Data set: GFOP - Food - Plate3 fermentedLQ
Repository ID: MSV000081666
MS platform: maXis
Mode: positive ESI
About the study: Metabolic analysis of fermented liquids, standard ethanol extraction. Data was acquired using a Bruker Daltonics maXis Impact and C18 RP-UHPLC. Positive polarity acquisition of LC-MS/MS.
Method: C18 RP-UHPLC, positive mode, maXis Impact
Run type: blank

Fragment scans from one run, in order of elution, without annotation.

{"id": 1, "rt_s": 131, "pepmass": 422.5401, "peaks": [[112.995, 16], [131.003, 57], [149.013, 100], [167.024, 49]]}

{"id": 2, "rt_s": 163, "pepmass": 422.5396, "peaks": [[131.003, 96], [149.013, 100], [167.024, 37], [223.049, 21], [377.021, 20]]}

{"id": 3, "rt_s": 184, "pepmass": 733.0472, "peaks": [[115.035, 12], [131.003, 13], [149.014, 41], [167.026, 21], [377.017, 28], [602.013, 17], [621.975, 13], [622.034, 81], [644.017, 100]]}

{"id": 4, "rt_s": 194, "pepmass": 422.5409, "peaks": [[131.002, 100], [134.981, 18], [149.014, 78], [167.025, 48], [393.978, 18], [415.965, 19]]}

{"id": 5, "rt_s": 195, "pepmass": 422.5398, "peaks": [[131.002, 100], [149.012, 86], [167.022, 64], [351.962, 20]]}

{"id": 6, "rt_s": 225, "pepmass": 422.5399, "peaks": [[112.992, 15], [131.003, 86], [149.013, 100], [167.024, 68], [233.033, 20], [415.970, 23]]}

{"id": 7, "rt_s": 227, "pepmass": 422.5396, "peaks": [[100.992, 15], [131.002, 68], [149.012, 100], [167.024, 64], [393.978, 13], [415.980, 13]]}

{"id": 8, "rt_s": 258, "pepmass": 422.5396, "peaks": [[58.964, 14], [112.991, 14], [131.003, 50], [149.012, 100], [167.024, 60], [373.971, 15]]}

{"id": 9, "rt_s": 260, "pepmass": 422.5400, "peaks": [[131.001, 60], [149.013, 100], [167.024, 30], [233.032, 12]]}

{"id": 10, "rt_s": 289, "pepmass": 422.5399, "peaks": [[131.001, 75], [149.014, 100], [167.023, 56], [223.048, 18]]}

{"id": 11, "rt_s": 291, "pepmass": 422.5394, "peaks": [[98.979, 35], [103.005, 26], [131.002, 99], [149.014, 100], [167.024, 83], [331.955, 28], [415.970, 24]]}

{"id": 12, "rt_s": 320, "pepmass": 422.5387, "peaks": [[131.001, 72], [149.010, 100], [152.991, 18], [167.022, 47]]}

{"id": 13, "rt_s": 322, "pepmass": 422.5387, "peaks": [[98.976, 16], [131.003, 69], [149.011, 100], [167.025, 44], [413.977, 17]]}

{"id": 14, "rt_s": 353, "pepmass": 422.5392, "peaks": [[112.992, 27], [131.004, 69], [149.014, 100], [167.024, 28], [393.973, 24]]}

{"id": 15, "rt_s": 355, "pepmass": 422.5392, "peaks": [[131.003, 100], [149.013, 77], [167.024, 58], [307.495, 26], [308.496, 22], [317.489, 23]]}

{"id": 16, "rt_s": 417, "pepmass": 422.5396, "peaks": [[100.987, 16], [112.990, 26], [131.002, 72], [149.012, 100], [167.021, 28]]}

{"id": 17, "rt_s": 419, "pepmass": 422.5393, "peaks": [[112.989, 17], [131.002, 100], [149.013, 94], [167.025, 41]]}

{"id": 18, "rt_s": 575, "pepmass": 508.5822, "peaks": [[254.284, 5], [282.318, 5], [492.559, 4], [508.582, 100]]}

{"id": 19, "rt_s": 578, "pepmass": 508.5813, "peaks": [[508.583, 100]]}

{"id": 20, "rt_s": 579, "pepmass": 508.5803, "peaks": [[203.057, 5], [256.300, 4], [508.580, 100]]}

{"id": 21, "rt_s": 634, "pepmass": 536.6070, "peaks": [[203.052, 25], [282.278, 29], [299.306, 13], [318.792, 5], [363.790, 5], [381.799, 15], [426.801, 17], [471.795, 6], [489.805, 5], [536.610, 100]]}

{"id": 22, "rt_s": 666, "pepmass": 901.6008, "peaks": [[203.056, 4], [417.246, 6], [475.286, 5], [533.333, 6], [591.373, 5], [649.416, 8], [707.460, 4], [765.501, 4], [899.123, 6], [901.596, 100]]}

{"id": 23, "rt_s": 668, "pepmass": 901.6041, "peaks": [[157.121, 3], [200.122, 3], [231.082, 4], [417.250, 6], [475.287, 4], [533.335, 5], [534.334, 4], [591.364, 4], [649.408, 5], [901.594, 100]]}

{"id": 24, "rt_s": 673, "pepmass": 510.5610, "peaks": [[144.080, 7], [253.265, 7], [254.248, 30], [282.278, 20], [282.309, 14], [283.287, 7], [286.316, 8], [492.552, 8], [508.581, 83], [510.562, 100]]}

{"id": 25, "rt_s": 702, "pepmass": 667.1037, "peaks": [[87.048, 11], [226.954, 12], [337.100, 7], [438.285, 8], [481.312, 8], [533.307, 7], [621.425, 9], [651.427, 8], [651.770, 15], [667.104, 100]]}

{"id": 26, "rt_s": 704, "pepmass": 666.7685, "peaks": [[87.043, 10], [158.964, 7], [190.900, 8], [226.952, 7], [409.264, 7], [467.310, 9], [632.416, 7], [652.094, 12], [663.458, 7], [666.768, 100]]}

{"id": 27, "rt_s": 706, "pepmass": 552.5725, "peaks": [[254.285, 14], [268.302, 14], [282.316, 17], [283.318, 5], [296.328, 13], [492.551, 100], [493.554, 50], [494.555, 6], [550.550, 6], [550.629, 78]]}

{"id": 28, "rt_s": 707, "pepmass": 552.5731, "peaks": [[132.989, 4], [254.286, 15], [268.303, 8], [282.315, 13], [296.330, 4], [492.550, 100], [493.554, 43], [494.560, 7], [550.628, 73], [552.574, 4]]}

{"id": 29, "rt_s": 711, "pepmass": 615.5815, "peaks": [[615.462, 2], [615.580, 100]]}

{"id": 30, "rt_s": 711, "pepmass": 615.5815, "peaks": [[90.977, 2], [615.581, 100]]}

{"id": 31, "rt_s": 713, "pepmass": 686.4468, "peaks": [[135.006, 4], [190.903, 4], [394.243, 4], [475.282, 5], [476.278, 4], [501.831, 4], [591.362, 4], [670.782, 7], [684.435, 4], [686.448, 100]]}

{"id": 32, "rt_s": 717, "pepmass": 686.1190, "peaks": [[132.987, 4], [190.902, 4], [423.265, 4], [496.334, 6], [533.323, 4], [649.410, 4], [655.455, 4], [670.783, 8], [671.451, 6], [686.115, 100]]}

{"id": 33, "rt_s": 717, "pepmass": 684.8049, "peaks": [[200.125, 59], [417.246, 66], [475.291, 100], [559.519, 72], [671.112, 71]]}

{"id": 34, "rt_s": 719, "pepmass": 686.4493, "peaks": [[203.052, 5], [539.340, 7], [559.515, 8], [670.784, 8], [671.123, 6], [683.428, 6], [686.450, 100]]}

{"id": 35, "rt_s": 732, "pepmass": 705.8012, "peaks": [[135.005, 5], [158.966, 7], [203.053, 11], [337.101, 5], [452.290, 8], [481.302, 5], [591.372, 6], [649.421, 5], [690.469, 12], [705.801, 100]]}

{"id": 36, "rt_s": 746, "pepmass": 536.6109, "peaks": [[132.989, 4], [135.005, 7], [162.052, 4], [184.980, 5], [203.054, 9], [282.280, 14], [282.316, 3], [299.310, 4], [426.801, 4], [536.614, 100]]}

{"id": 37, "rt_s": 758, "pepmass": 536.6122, "peaks": [[162.052, 4], [207.022, 3], [281.293, 4], [282.282, 9], [284.292, 3], [426.796, 4], [534.599, 3], [536.614, 100]]}

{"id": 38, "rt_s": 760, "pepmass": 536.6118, "peaks": [[135.003, 3], [162.049, 3], [203.053, 8], [282.281, 12], [299.302, 3], [337.103, 3], [492.548, 3], [536.615, 100]]}

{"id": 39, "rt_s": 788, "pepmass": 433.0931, "peaks": [[90.977, 14], [158.965, 12], [184.890, 11], [185.045, 27], [203.053, 59], [226.955, 7], [252.876, 5], [365.106, 100], [366.112, 23], [367.114, 6]]}

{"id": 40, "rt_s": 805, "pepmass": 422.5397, "peaks": [[131.002, 52], [134.994, 27], [149.013, 100], [167.021, 43], [413.979, 18]]}

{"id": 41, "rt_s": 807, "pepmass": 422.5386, "peaks": [[112.993, 25], [131.004, 98], [149.012, 100], [167.024, 59], [331.947, 15]]}
